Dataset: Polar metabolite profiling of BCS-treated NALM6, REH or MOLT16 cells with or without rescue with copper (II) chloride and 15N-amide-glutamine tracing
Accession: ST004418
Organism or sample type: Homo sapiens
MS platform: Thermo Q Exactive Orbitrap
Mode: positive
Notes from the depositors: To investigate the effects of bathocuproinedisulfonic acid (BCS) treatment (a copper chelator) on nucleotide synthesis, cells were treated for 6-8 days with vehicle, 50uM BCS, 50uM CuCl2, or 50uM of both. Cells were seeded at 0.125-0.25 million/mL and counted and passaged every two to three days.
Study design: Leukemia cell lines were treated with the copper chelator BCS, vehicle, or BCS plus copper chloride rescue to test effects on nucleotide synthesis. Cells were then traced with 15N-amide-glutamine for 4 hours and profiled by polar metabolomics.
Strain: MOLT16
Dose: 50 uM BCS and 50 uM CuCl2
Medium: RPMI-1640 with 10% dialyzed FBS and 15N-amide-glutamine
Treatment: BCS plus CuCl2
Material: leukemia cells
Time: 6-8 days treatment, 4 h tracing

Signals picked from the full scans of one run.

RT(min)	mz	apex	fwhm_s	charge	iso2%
12.88	133.097	2.1e6	18	1	-
13.19	408.112	1.5e6	12	1	3
13.19	523.999	1.3e6	18	1	4
13.21	171.149	2.3e6	17	-	-
13.21	363.055	2.2e6	15	1	3
13.21	385.037	1.7e6	17	1	3
13.34	162.076	1.6e6	11	-	-
13.90	360.031	9.7e5	14	1	6
13.93	344.057	7.2e6	12	1	2
13.93	322.075	6.6e6	14	1	3
13.93	171.149	2.4e6	41	-	-
14.03	130.086	2.7e6	21	1	-
14.03	147.113	2.6e6	21	1	-
14.05	155.127	5.3e6	21	-	-
14.05	137.104	2.7e6	21	-	-
14.54	146.165	9.7e5	55	-	-
14.59	175.119	8.6e7	27	1	-
14.59	197.101	1.5e6	23	1	-
14.59	176.117	1.2e6	27	1	-
14.59	158.093	1.0e6	27	1	-
14.66	185.127	2.2e7	27	-	-
14.66	171.149	2.5e6	76	-	-
15.76	171.149	2.3e6	17	-	-
16.15	171.149	2.3e6	31	-	-
16.38	171.149	2.3e6	11	-	-
16.58	171.149	2.3e6	12	-	-
16.92	171.149	2.4e6	15	-	-
17.08	171.149	2.4e6	15	-	-
17.15	176.103	7.3e6	36	1	1
17.41	163.072	1.5e6	31	1	-
17.46	171.149	2.4e6	37	-	-
17.77	165.087	4.4e6	11	-	-
17.90	171.149	2.3e6	12	-	-
18.00	165.087	7.9e6	29	1	1
18.29	171.149	2.3e6	17	-	-
18.42	171.149	2.3e6	20	-	-
18.62	128.954	6.5e6	20	-	-
18.75	168.946	2.8e6	8	-	-
18.97	74.096	1.1e6	35	-	-
19.00	780.797	1.8e6	23	-	-
19.02	128.948	3.6e6	14	-	-
19.02	519.839	1.0e6	17	-	-
19.04	696.816	2.3e6	20	-	-
19.04	158.165	2.2e6	72	-	-
19.04	612.834	1.7e6	22	-	-
19.04	539.848	1.4e6	23	-	-
19.04	707.807	1.3e6	23	-	-
19.04	128.947	1.3e6	16	-	-
19.04	853.787	1.2e6	25	1	-
19.04	234.927	9.7e5	32	-	-
19.07	402.881	1.7e7	29	1	3
19.07	548.867	6.0e6	27	-	-
19.07	380.898	5.4e6	29	1	-
19.07	800.808	4.3e6	25	1	-
19.07	884.790	3.6e6	23	1	-
19.07	643.836	1.9e6	20	-	-
19.07	674.833	1.3e6	23	-	-
19.07	864.779	1.1e6	26	-	-
19.07	842.796	1.1e6	16	-	-
19.07	866.754	1.0e6	19	-	-
19.09	168.946	5.5e7	35	1	1
19.09	486.864	9.7e6	26	1	5
19.09	508.846	9.5e6	26	-	-
19.09	654.827	8.6e6	26	1	-
19.09	716.826	6.1e6	26	1	-
19.09	760.787	2.6e6	22	1	-
19.09	727.817	2.1e6	22	1	-
19.09	928.756	2.0e6	25	1	-
19.09	826.736	1.9e6	22	-	-
19.09	128.960	1.8e6	30	-	-
19.09	581.837	1.7e6	23	1	-
19.09	623.826	1.5e6	20	-	-
19.09	358.917	1.4e6	27	-	-
19.09	950.733	1.4e6	22	-	-
19.09	758.814	1.3e6	17	-	-
19.09	634.817	1.3e6	16	-	-
19.09	875.770	1.0e6	23	-	-
19.09	917.764	9.9e5	20	-	-
19.12	234.917	1.6e8	33	1	1
19.12	274.909	1.5e8	30	-	-
19.12	446.845	4.0e7	26	1	3
19.12	486.838	2.1e7	26	1	4
19.12	552.812	1.8e7	26	1	3
19.12	424.863	1.7e7	26	1	3
19.12	296.917	1.2e7	30	1	3
19.12	208.939	9.3e6	33	-	-
19.12	530.829	8.3e6	23	-	-
19.12	464.882	8.2e6	29	1	6
19.12	592.828	7.9e6	26	1	-
19.12	636.790	6.9e6	23	1	4
19.12	676.805	6.9e6	25	1	-
19.12	658.772	6.5e6	23	-	-
19.12	592.802	6.3e6	25	-	-
19.12	698.788	6.0e6	23	1	5
19.12	314.902	5.5e6	29	-	-
19.12	252.928	5.1e6	32	-	-
19.12	738.809	4.9e6	23	1	6
19.12	822.791	4.1e6	25	-	-
19.12	906.773	4.1e6	25	-	-
19.12	720.771	3.4e6	23	1	-
